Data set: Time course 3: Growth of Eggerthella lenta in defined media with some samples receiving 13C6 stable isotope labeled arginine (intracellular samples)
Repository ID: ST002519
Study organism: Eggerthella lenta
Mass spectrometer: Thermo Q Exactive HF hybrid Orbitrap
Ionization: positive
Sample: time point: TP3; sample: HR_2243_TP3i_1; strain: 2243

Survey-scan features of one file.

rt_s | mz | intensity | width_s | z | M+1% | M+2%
346 | 77.0389 | 7.0e5 | 5 | - | - | -
346 | 90.0914 | 1.4e5 | 5 | - | - | -
346 | 267.1744 | 1.0e5 | 3 | - | - | -
346 | 100.9322 | 8.6e4 | 14 | - | - | -
346 | 152.0475 | 7.3e4 | 66 | - | - | -
346 | 322.0407 | 4.9e4 | 2 | - | - | -
346 | 226.0904 | 4.3e4 | 13 | - | - | -
346 | 266.1531 | 1.2e5 | 3 | - | - | -
347 | 107.0704 | 9.7e4 | 108 | - | - | -
348 | 240.2068 | 6.6e4 | 33 | - | - | -
348 | 182.9948 | 5.8e4 | 7 | - | - | -
348 | 228.2322 | 4.7e4 | 43 | - | - | -
348 | 214.1609 | 4.1e4 | 5 | - | - | -
348 | 74.0602 | 4.0e5 | 5 | - | - | -
348 | 196.1800 | 2.2e5 | 35 | - | - | -
348 | 215.1040 | 1.1e5 | 7 | - | - | -
348 | 196.1836 | 9.6e4 | 45 | - | - | -
348 | 195.1233 | 7.2e4 | 19 | - | - | -
348 | 139.9988 | 4.7e4 | 16 | - | - | -
349 | 75.0999 | 4.0e5 | 33 | - | - | -
349 | 214.0705 | 3.2e5 | 9 | - | - | -
349 | 162.1126 | 2.6e5 | 5 | - | - | -
349 | 196.1528 | 6.7e4 | 6 | - | - | -
349 | 152.0706 | 6.6e4 | 3 | - | - | -
349 | 239.1494 | 5.5e4 | 29 | - | - | -
349 | 213.9675 | 4.3e4 | 16 | - | - | -
350 | 197.1674 | 9.3e4 | 11 | - | - | -
350 | 74.0941 | 6.5e4 | 22 | - | - | -
350 | 182.9758 | 5.2e4 | 7 | - | - | -
350 | 446.2599 | 7.4e4 | 6 | - | - | -
350 | 74.0995 | 4.9e4 | 6 | - | - | -
350 | 576.3699 | 4.5e4 | 7 | - | - | -
350 | 490.2858 | 4.5e4 | 5 | - | - | -
351 | 214.0600 | 8.4e4 | 11 | - | - | -
351 | 251.1397 | 6.9e4 | 4 | - | - | -
351 | 159.0267 | 4.6e4 | 12 | - | - | -
351 | 213.9756 | 5.0e4 | 18 | - | - | -
352 | 402.2339 | 9.2e4 | 6 | 1 | 30 | -
352 | 106.0499 | 5.7e4 | 4 | - | - | -
353 | 276.1465 | 1.8e5 | 8 | - | - | -
353 | 277.1387 | 7.8e4 | 6 | - | - | -
353 | 118.0685 | 4.5e4 | 6 | - | - | -
354 | 77.0389 | 6.0e5 | 5 | - | - | -
354 | 358.2076 | 1.7e5 | 5 | - | - | -
354 | 214.1229 | 7.9e4 | 3 | - | - | -
354 | 196.1869 | 5.6e4 | 6 | - | - | -
354 | 234.9562 | 4.9e4 | 4 | - | - | -
354 | 214.1089 | 3.0e5 | 6 | - | - | -
354 | 112.0507 | 2.3e5 | 3 | - | - | -
354 | 113.0540 | 9.3e4 | 4 | - | - | -
354 | 231.1299 | 6.2e4 | 6 | - | - | -
355 | 214.0500 | 7.2e4 | 11 | - | - | -
355 | 159.0267 | 5.0e4 | 17 | - | - | -
356 | 161.0923 | 1.5e5 | 4 | - | - | -
356 | 197.1680 | 9.8e4 | 17 | - | - | -
356 | 198.1957 | 8.7e4 | 44 | - | - | -
356 | 294.1734 | 5.9e4 | 31 | - | - | -
356 | 218.1535 | 4.4e4 | 19 | - | - | -
356 | 142.0977 | 4.1e4 | 26 | - | - | -
356 | 162.0956 | 6.6e4 | 4 | - | - | -
357 | 214.1455 | 3.1e5 | 4 | - | - | -
357 | 314.1810 | 2.0e5 | 6 | - | - | -
357 | 214.0359 | 1.6e5 | 5 | - | - | -
357 | 74.0995 | 5.4e4 | 2 | - | - | -
357 | 154.1089 | 4.9e4 | 3 | - | - | -
359 | 214.1122 | 2.7e5 | 10 | - | - | -
359 | 196.1897 | 5.1e4 | 5 | - | - | -
359 | 606.3698 | 4.8e4 | 14 | - | - | -
359 | 213.2131 | 1.4e5 | 10 | - | - | -
360 | 196.1560 | 8.4e4 | 10 | - | - | -
360 | 158.0348 | 4.6e4 | 15 | - | - | -
360 | 106.0500 | 4.5e4 | 8 | - | - | -
360 | 159.1494 | 4.4e4 | 34 | - | - | -
361 | 214.0308 | 3.1e5 | 12 | - | - | -
361 | 196.1523 | 7.7e4 | 8 | - | - | -
361 | 258.1270 | 7.6e4 | 71 | - | - | -
361 | 226.0902 | 7.1e4 | 3 | - | - | -
361 | 196.1206 | 6.8e4 | 10 | - | - | -
361 | 222.1489 | 5.0e4 | 13 | - | - | -
361 | 78.0422 | 4.8e4 | 3 | - | - | -
361 | 213.9741 | 4.7e4 | 24 | - | - | -
361 | 324.1841 | 4.6e4 | 27 | - | - | -
362 | 73.0761 | 2.3e5 | 44 | - | - | -
362 | 197.1680 | 1.0e5 | 17 | - | - | -
362 | 231.1029 | 6.4e4 | 10 | - | - | -
362 | 182.9759 | 4.5e4 | 5 | - | - | -
362 | 216.0734 | 4.5e4 | 4 | - | - | -
362 | 76.0394 | 7.4e4 | 39 | - | - | -
363 | 214.1492 | 2.9e5 | 8 | - | - | -
363 | 198.1769 | 2.3e5 | 5 | - | - | -
363 | 273.2073 | 1.2e5 | 3 | - | - | -
363 | 228.1606 | 5.5e4 | 5 | - | - | -
363 | 77.0390 | 6.8e5 | 6 | - | - | -
364 | 214.0341 | 3.0e5 | 4 | - | - | -
364 | 214.0602 | 8.8e4 | 5 | - | - | -
364 | 214.1293 | 8.2e4 | 6 | - | - | -
364 | 214.0453 | 6.3e4 | 8 | - | - | -
364 | 208.1812 | 4.9e4 | 16 | - | - | -
364 | 227.2196 | 4.2e4 | 43 | - | - | -
365 | 224.1283 | 2.1e5 | 3 | - | - | -
365 | 214.0274 | 8.9e4 | 8 | - | - | -
365 | 196.1521 | 7.6e4 | 6 | - | - | -
365 | 216.1601 | 6.1e4 | 2 | - | - | -
365 | 214.0705 | 3.5e5 | 2 | - | - | -
365 | 196.1795 | 2.0e5 | 28 | - | - | -
365 | 215.1035 | 1.3e5 | 20 | - | - | -
365 | 90.0914 | 1.3e5 | 6 | - | - | -
365 | 265.1775 | 1.0e5 | 21 | - | - | -
365 | 198.1991 | 4.2e4 | 4 | - | - | -
366 | 196.2183 | 5.5e4 | 4 | - | - | -
366 | 214.0305 | 2.9e5 | 4 | - | - | -
366 | 119.0856 | 6.7e4 | 19 | - | - | -
366 | 214.1375 | 5.3e4 | 12 | - | - | -
367 | 77.0390 | 6.4e5 | 5 | - | - | -
367 | 214.0564 | 9.8e4 | 23 | - | - | -
367 | 419.3160 | 8.6e4 | 158 | - | - | -
367 | 214.2107 | 4.5e4 | 10 | - | - | -
368 | 242.1763 | 1.2e5 | 3 | - | - | -
368 | 362.7595 | 1.8e5 | 4 | 2 | 58 | -
368 | 196.1560 | 9.0e4 | 12 | - | - | -
368 | 106.0499 | 4.6e4 | 7 | - | - | -
369 | 256.8511 | 1.9e5 | 4 | 3 | 63 | -
369 | 77.0374 | 9.2e4 | 11 | - | - | -
369 | 196.2214 | 7.0e4 | 15 | - | - | -
369 | 234.1153 | 6.3e4 | 86 | - | - | -
369 | 100.9323 | 5.8e4 | 12 | - | - | -
369 | 158.0194 | 5.6e4 | 14 | - | - | -
370 | 384.7725 | 5.8e5 | 4 | 2 | 48 | -
370 | 351.2438 | 2.9e5 | 4 | 3 | 71 | -
370 | 198.1769 | 2.6e5 | 12 | - | - | -
370 | 214.9774 | 9.1e4 | 18 | - | - | -
370 | 336.5683 | 6.3e4 | 4 | 3 | 93 | -
370 | 140.0899 | 5.9e4 | 4 | - | - | -
370 | 116.0820 | 6.1e5 | 4 | - | - | -
370 | 526.3620 | 1.9e5 | 5 | 2 | 54 | -
370 | 216.1604 | 1.4e5 | 4 | - | - | -
370 | 562.8457 | 4.8e4 | 4 | - | - | -
370 | 218.1535 | 4.7e4 | 27 | - | - | -
371 | 221.1702 | 5.6e5 | 4 | 2 | 22 | -
371 | 119.0921 | 8.3e4 | 4 | - | - | -
371 | 214.0499 | 6.9e4 | 9 | - | - | -
371 | 102.0848 | 6.5e4 | 3 | - | - | -
371 | 196.1209 | 5.1e4 | 3 | - | - | -
371 | 194.1387 | 4.6e4 | 48 | - | - | -
371 | 137.0460 | 1.5e5 | 4 | - | - | -
371 | 215.1039 | 1.1e5 | 13 | - | - | -
371 | 196.1515 | 7.2e4 | 6 | - | - | -
371 | 231.1302 | 6.4e4 | 6 | - | - | -
371 | 159.0266 | 4.9e4 | 8 | - | - | -
372 | 214.1260 | 6.3e4 | 23 | - | - | -
372 | 214.1328 | 5.0e4 | 16 | - | - | -
373 | 214.1088 | 3.5e5 | 15 | - | - | -
373 | 445.6364 | 1.1e5 | 7 | 3 | 69 | -
373 | 62.0562 | 6.3e4 | 3 | - | - | -
373 | 334.7298 | 5.3e4 | 4 | - | - | -
373 | 214.0329 | 3.0e5 | 4 | - | - | -
373 | 72.9372 | 1.2e5 | 14 | - | - | -
374 | 196.1616 | 2.4e5 | 5 | - | - | -
374 | 170.0926 | 2.0e5 | 4 | - | - | -
374 | 244.1560 | 1.8e5 | 4 | - | - | -
374 | 485.3587 | 1.0e5 | 3 | - | - | -
374 | 199.1575 | 1.0e5 | 3 | - | - | -
374 | 74.0942 | 6.2e4 | 11 | - | - | -
374 | 214.0438 | 5.2e4 | 4 | - | - | -
375 | 214.1505 | 2.1e5 | 5 | - | - | -
375 | 158.0240 | 1.2e5 | 3 | - | - | -
375 | 208.1699 | 4.3e4 | 18 | - | - | -
375 | 186.0588 | 4.6e4 | 4 | - | - | -
376 | 197.1677 | 1.1e5 | 14 | - | - | -
376 | 207.1128 | 8.5e4 | 3 | - | - | -
376 | 198.1960 | 7.9e4 | 11 | - | - | -
376 | 181.0969 | 4.1e4 | 21 | - | - | -
376 | 77.0389 | 6.7e5 | 7 | - | - | -
376 | 230.1404 | 3.1e5 | 4 | - | - | -
376 | 286.2141 | 3.0e5 | 2 | - | - | -
376 | 214.1442 | 2.5e5 | 9 | - | - | -
376 | 314.8502 | 9.4e4 | 19 | - | - | -
376 | 214.2052 | 7.0e4 | 12 | - | - | -
376 | 196.1181 | 6.2e4 | 13 | - | - | -
376 | 195.1233 | 5.7e4 | 32 | - | - | -
376 | 196.2180 | 5.4e4 | 7 | - | - | -
377 | 214.1467 | 3.2e5 | 12 | - | - | -
377 | 214.0603 | 1.2e5 | 10 | - | - | -
377 | 209.9459 | 5.2e4 | 55 | - | - | -
379 | 60.0446 | 3.2e5 | 9 | - | - | -
379 | 231.1302 | 6.9e4 | 6 | - | - | -
379 | 200.0741 | 5.8e4 | 13 | - | - | -
379 | 261.1271 | 2.2e5 | 6 | - | - | -
379 | 193.9299 | 4.7e4 | 81 | - | - | -
380 | 75.0999 | 3.7e5 | 5 | - | - | -
380 | 196.1206 | 6.5e4 | 12 | - | - | -
380 | 106.0499 | 6.4e4 | 7 | - | - | -
380 | 196.1515 | 6.2e4 | 6 | - | - | -
380 | 159.0266 | 4.4e4 | 8 | - | - | -
380 | 127.0728 | 4.2e4 | 16 | - | - | -
380 | 214.0331 | 3.0e5 | 3 | - | - | -
380 | 196.1802 | 1.8e5 | 23 | - | - | -
380 | 202.1458 | 6.8e4 | 2 | - | - | -
380 | 214.1289 | 6.2e4 | 9 | - | - | -
382 | 214.1121 | 1.8e5 | 5 | - | - | -
382 | 214.0568 | 5.7e4 | 7 | - | - | -
382 | 196.1512 | 5.1e4 | 17 | - | - | -
382 | 214.1481 | 3.0e5 | 16 | - | - | -
382 | 253.1279 | 1.2e5 | 6 | - | - | -
382 | 146.1177 | 5.1e4 | 4 | - | - | -
382 | 118.0884 | 4.1e4 | 5 | - | - | -
383 | 270.1549 | 1.8e5 | 6 | - | - | -
383 | 132.1045 | 6.2e4 | 9 | - | - | -
384 | 77.0389 | 7.0e5 | 8 | 1 | 7 | -
384 | 97.9689 | 4.8e5 | 10 | - | - | -
384 | 106.0864 | 2.1e5 | 17 | - | - | -
384 | 100.1122 | 1.8e5 | 34 | - | - | -
384 | 173.1284 | 1.7e5 | 4 | - | - | -
384 | 76.0393 | 6.5e4 | 6 | - | - | -
384 | 64.0159 | 5.6e4 | 21 | - | - | -
384 | 260.1511 | 5.5e4 | 69 | - | - | -
384 | 105.0448 | 1.6e5 | 23 | - | - | -
384 | 119.0856 | 6.2e4 | 25 | - | - | -
384 | 159.0266 | 4.7e4 | 9 | - | - | -
384 | 152.0568 | 4.4e4 | 10 | - | - | -
384 | 106.0498 | 4.2e4 | 5 | - | - | -
385 | 198.1769 | 2.4e5 | 24 | - | - | -
385 | 95.0492 | 1.9e5 | 18 | - | - | -
386 | 137.1075 | 4.2e4 | 4 | - | - | -
387 | 88.0758 | 2.3e5 | 5 | - | - | -
387 | 196.1560 | 8.4e4 | 21 | - | - | -
387 | 170.0271 | 3.8e5 | 4 | - | - | -
388 | 197.1678 | 9.6e4 | 18 | - | - | -
389 | 77.0389 | 6.8e5 | 5 | - | - | -
389 | 313.1436 | 6.3e4 | 42 | - | - | -
389 | 73.0761 | 2.0e5 | 18 | - | - | -
389 | 216.0810 | 1.2e5 | 5 | - | - | -
389 | 75.0935 | 4.7e4 | 14 | - | - | -
389 | 234.9564 | 4.6e4 | 14 | - | - | -
390 | 90.0551 | 3.9e5 | 5 | - | - | -
390 | 60.0446 | 2.4e5 | 6 | - | - | -
390 | 214.0672 | 2.2e5 | 7 | - | - | -
390 | 180.1020 | 1.7e5 | 4 | - | - | -
390 | 130.0864 | 1.5e5 | 18 | - | - | -
391 | 70.0653 | 2.3e5 | 2 | - | - | -
391 | 188.0924 | 8.6e4 | 3 | - | - | -
391 | 106.0499 | 4.5e4 | 5 | - | - | -
391 | 215.0807 | 6.6e4 | 6 | - | - | -
392 | 267.2139 | 1.7e5 | 3 | - | - | -
393 | 146.1178 | 1.8e5 | 5 | - | - | -
393 | 214.9759 | 1.1e5 | 5 | - | - | -
393 | 76.0758 | 8.5e4 | 3 | - | - | -
393 | 89.1073 | 4.6e4 | 22 | - | - | -
394 | 60.0558 | 1.8e5 | 5 | - | - | -
394 | 92.0370 | 1.6e5 | 27 | - | - | -
394 | 208.1809 | 4.2e4 | 23 | - | - | -
395 | 124.0871 | 2.2e5 | 23 | - | - | -
395 | 196.1796 | 1.7e5 | 15 | - | - | -
395 | 198.1957 | 6.0e4 | 9 | - | - | -
395 | 90.0551 | 3.7e5 | 9 | - | - | -
395 | 235.1448 | 2.0e5 | 3 | - | - | -
395 | 186.9301 | 4.2e4 | 4 | - | - | -
396 | 157.1086 | 5.6e5 | 3 | 1 | 6 | -
396 | 163.1287 | 2.3e5 | 3 | - | - | -
396 | 196.1388 | 4.2e4 | 4 | - | - | -
397 | 77.0389 | 6.6e5 | 8 | - | - | -
397 | 711.0711 | 1.0e5 | 6 | - | - | -
398 | 713.0680 | 1.5e5 | 5 | - | - | -
398 | 709.0744 | 5.9e4 | 6 | - | - | -
398 | 74.0849 | 4.7e4 | 18 | - | - | -
398 | 214.0706 | 4.0e5 | 5 | 1 | 10 | -
398 | 196.1528 | 7.8e4 | 14 | - | - | -
399 | 102.1278 | 1.9e5 | 25 | - | - | -
399 | 360.2020 | 9.9e4 | 4 | - | - | -
399 | 715.0652 | 9.1e4 | 6 | - | - | -
399 | 217.0980 | 7.6e4 | 35 | - | - | -
399 | 717.0626 | 6.3e4 | 5 | - | - | -
399 | 78.0422 | 5.0e4 | 8 | - | - | -
400 | 70.0653 | 2.9e5 | 11 | - | - | -
400 | 198.1769 | 2.2e5 | 21 | - | - | -
400 | 130.0501 | 1.0e5 | 8 | - | - | -
400 | 231.1029 | 7.1e4 | 28 | - | - | -
400 | 158.0213 | 4.9e4 | 8 | - | - | -
401 | 84.9113 | 2.9e5 | 4 | - | - | -
401 | 197.1679 | 7.3e4 | 10 | - | - | -
401 | 214.2043 | 4.4e4 | 8 | - | - | -
401 | 200.0744 | 4.3e4 | 57 | - | - | -
402 | 75.0999 | 4.5e5 | 3 | - | - | -
402 | 214.1448 | 3.0e5 | 7 | - | - | -
402 | 206.0851 | 2.4e5 | 10 | - | - | -
402 | 74.0983 | 2.0e5 | 8 | - | - | -
402 | 184.9333 | 8.0e4 | 11 | - | - | -
402 | 210.1124 | 7.6e4 | 4 | - | - | -
402 | 193.9299 | 4.9e4 | 5 | - | - | -
402 | 122.0271 | 4.2e4 | 4 | - | - | -
403 | 77.0389 | 7.1e5 | 8 | - | - | -
403 | 90.0551 | 4.3e5 | 4 | - | - | -
403 | 214.0319 | 3.4e5 | 13 | 1 | 12 | -
403 | 120.0657 | 2.4e5 | 32 | - | - | -
403 | 116.1071 | 1.1e5 | 15 | - | - | -
403 | 196.9101 | 6.3e4 | 4 | - | - | -
403 | 195.1230 | 5.6e4 | 23 | - | - | -
403 | 229.9067 | 5.3e4 | 5 | - | - | -
403 | 188.0739 | 5.2e4 | 4 | - | - | -
403 | 158.0193 | 5.1e4 | 15 | - | - | -
403 | 186.9300 | 4.9e4 | 6 | - | - | -
403 | 198.9073 | 4.4e4 | 5 | - | - | -
403 | 158.0346 | 4.3e4 | 13 | - | - | -
403 | 75.1000 | 3.5e5 | 2 | - | - | -
403 | 214.0604 | 1.1e5 | 22 | - | - | -
403 | 191.0847 | 7.0e4 | 3 | - | - | -
403 | 132.1045 | 5.2e4 | 5 | - | - | -
403 | 196.1879 | 4.6e4 | 15 | - | - | -
403 | 288.1966 | 4.1e4 | 17 | - | - | -
404 | 214.1121 | 2.3e5 | 13 | - | - | -
404 | 145.1085 | 1.2e5 | 4 | - | - | -
404 | 150.1252 | 1.2e5 | 4 | - | - | -
404 | 197.1681 | 7.2e4 | 9 | - | - | -
404 | 196.1530 | 5.8e4 | 6 | - | - | -
405 | 70.0652 | 3.0e5 | 7 | - | - | -
405 | 128.1184 | 2.3e5 | 28 | 1 | 8 | -
405 | 74.0988 | 1.6e5 | 9 | - | - | -
405 | 145.1701 | 1.4e5 | 16 | - | - | -
405 | 86.0602 | 1.1e5 | 21 | - | - | -
405 | 74.0996 | 7.1e4 | 11 | - | - | -
405 | 260.1510 | 6.7e4 | 9 | - | - | -
405 | 214.1293 | 5.8e4 | 5 | - | - | -
405 | 106.0498 | 5.3e4 | 4 | - | - | -
405 | 78.0422 | 5.0e4 | 8 | - | - | -
405 | 183.1497 | 4.8e4 | 6 | - | - | -
405 | 64.0159 | 4.7e4 | 6 | - | - | -
405 | 75.0999 | 4.4e5 | 13 | - | - | -
405 | 111.0918 | 2.0e5 | 21 | - | - | -
405 | 114.0663 | 1.6e5 | 13 | - | - | -
405 | 170.1289 | 8.8e4 | 4 | - | - | -
405 | 264.1657 | 5.1e4 | 3 | - | - | -
405 | 167.1292 | 4.2e4 | 3 | - | - | -
405 | 103.9557 | 4.2e4 | 7 | - | - | -
406 | 133.0318 | 4.2e4 | 18 | - | - | -
407 | 106.0864 | 1.7e5 | 5 | - | - | -
407 | 214.9718 | 1.3e5 | 8 | - | - | -
407 | 215.1046 | 1.0e5 | 9 | - | - | -
407 | 130.0653 | 8.4e4 | 9 | - | - | -
407 | 265.1119 | 3.8e5 | 3 | - | - | -
407 | 214.1481 | 3.0e5 | 5 | - | - | -
407 | 214.0291 | 2.0e5 | 2 | - | - | -
407 | 175.1191 | 1.9e5 | 3 | - | - | -
407 | 146.0601 | 1.7e5 | 5 | - | - | -
407 | 159.0919 | 1.7e5 | 3 | - | - | -
407 | 206.0950 | 1.1e5 | 3 | - | - | -
407 | 144.0810 | 1.0e5 | 4 | - | - | -
407 | 171.1127 | 6.1e4 | 5 | - | - | -
407 | 159.0266 | 4.4e4 | 11 | - | - | -
408 | 77.0390 | 5.9e5 | 13 | - | - | -
408 | 281.0091 | 4.9e5 | 3 | - | - | -
408 | 112.8958 | 3.8e5 | 3 | - | - | -
408 | 114.8927 | 1.1e5 | 3 | - | - | -
408 | 266.1518 | 6.0e4 | 6 | - | - | -
409 | 131.0493 | 5.5e5 | 3 | 1 | 10 | -
409 | 149.0599 | 4.7e5 | 3 | 1 | 11 | -
409 | 107.0492 | 3.5e5 | 3 | - | - | -
409 | 167.0833 | 2.8e5 | 4 | - | - | -
409 | 445.0329 | 2.6e5 | 2 | - | - | -
409 | 91.0543 | 1.9e5 | 4 | - | - | -
409 | 166.6894 | 6.7e4 | 4 | - | - | -
409 | 93.0700 | 6.4e4 | 4 | - | - | -
409 | 165.4864 | 6.1e4 | 4 | - | - | -
409 | 140.9959 | 5.3e4 | 12 | - | - | -
409 | 198.1742 | 4.7e4 | 5 | - | - | -
409 | 79.0544 | 4.6e4 | 2 | - | - | -
409 | 325.9596 | 4.3e5 | 3 | - | - | -
409 | 409.9210 | 3.2e5 | 3 | - | - | -
409 | 214.0320 | 2.4e5 | 4 | - | - | -
409 | 493.8826 | 1.0e5 | 3 | - | - | -
409 | 411.9192 | 9.0e4 | 3 | - | - | -
409 | 379.1690 | 6.0e4 | 4 | - | - | -
410 | 380.2183 | 1.5e5 | 3 | 1 | 20 | -
411 | 458.7705 | 2.9e5 | 7 | 1 | 8 | 40
411 | 374.8089 | 2.4e5 | 8 | - | - | -
411 | 236.1408 | 1.9e5 | 6 | 1 | 15 | -
411 | 247.0580 | 1.8e5 | 4 | - | - | -
411 | 201.0886 | 1.3e5 | 6 | - | - | -
411 | 63.0104 | 7.8e4 | 6 | - | - | -
411 | 126.9209 | 7.7e4 | 5 | - | - | -
411 | 156.0423 | 7.5e4 | 7 | - | - | -
411 | 628.6915 | 6.3e4 | 6 | - | - | -
411 | 63.0114 | 5.4e4 | 6 | - | - | -
411 | 209.1021 | 4.4e4 | 5 | - | - | -
411 | 210.8828 | 4.3e4 | 5 | - | - | -
412 | 234.1258 | 6.5e5 | 6 | 1 | 14 | 8
412 | 79.9898 | 1.3e5 | 6 | - | - | -
412 | 544.7303 | 1.1e5 | 6 | - | - | -
412 | 626.6933 | 1.1e5 | 7 | - | - | -
412 | 376.8070 | 9.1e4 | 6 | - | - | -
412 | 294.8435 | 6.3e4 | 5 | - | - | -
412 | 196.1835 | 5.6e4 | 6 | - | - | -
412 | 794.6156 | 5.5e4 | 5 | - | - | -
412 | 712.6529 | 4.8e4 | 5 | - | - | -
412 | 796.6143 | 4.7e4 | 4 | - | - | -
413 | 542.7321 | 2.1e5 | 7 | - | - | -
413 | 214.0355 | 1.7e5 | 9 | - | - | -
413 | 710.6544 | 7.9e4 | 4 | - | - | -
413 | 197.0685 | 6.2e4 | 7 | - | - | -
413 | 214.1193 | 5.9e4 | 4 | - | - | -
413 | 214.0504 | 4.2e4 | 6 | - | - | -
